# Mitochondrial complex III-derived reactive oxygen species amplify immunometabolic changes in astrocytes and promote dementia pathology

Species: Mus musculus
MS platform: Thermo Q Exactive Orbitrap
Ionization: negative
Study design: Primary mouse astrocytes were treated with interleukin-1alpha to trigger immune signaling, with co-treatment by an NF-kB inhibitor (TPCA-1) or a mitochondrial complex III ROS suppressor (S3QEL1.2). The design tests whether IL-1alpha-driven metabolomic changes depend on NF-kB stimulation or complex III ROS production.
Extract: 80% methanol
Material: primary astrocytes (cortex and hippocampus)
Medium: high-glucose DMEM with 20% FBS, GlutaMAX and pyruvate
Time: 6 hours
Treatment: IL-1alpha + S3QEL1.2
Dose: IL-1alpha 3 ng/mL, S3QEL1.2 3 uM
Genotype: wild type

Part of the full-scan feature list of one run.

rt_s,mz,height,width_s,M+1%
659,122.025,5.4e5,87,-
661,174.088,9.5e6,12,7
661,131.082,2.8e6,12,5
661,116.035,6.1e5,24,-
662,210.065,1.5e6,12,6
662,130.957,8.6e5,8,-
664,124.040,1.1e6,23,-
664,155.002,9.1e5,18,-
664,249.055,6.9e5,14,8
665,266.088,1.2e6,17,-
665,88.004,7.2e5,52,-
665,101.024,5.0e5,34,-
667,218.035,9.1e6,13,5
667,146.046,3.5e6,11,-
668,401.101,5.7e5,11,11
668,217.083,5.2e5,12,11
669,168.043,1.5e7,13,5
669,274.104,7.3e5,11,11
670,242.080,1.7e7,12,7
671,306.091,5.5e5,17,-
672,119.035,2.2e6,37,-
672,489.142,8.6e5,12,18
672,306.095,6.2e5,20,-
674,88.040,9.0e5,40,-
675,306.076,9.1e7,19,11
675,124.040,1.2e6,17,-
676,390.038,1.1e6,12,11
676,248.033,6.3e5,15,10
676,272.089,5.0e5,18,11
676,796.226,4.9e5,9,33
677,89.024,2.9e6,6,-
678,613.160,1.5e6,11,24
678,306.062,5.3e5,18,-
680,141.017,1.5e6,30,-
680,324.093,6.9e5,14,12
680,117.019,6.8e5,59,7
680,88.004,6.6e5,14,-
680,635.143,5.4e5,13,24
681,89.024,2.9e6,21,-
681,88.040,7.3e5,9,-
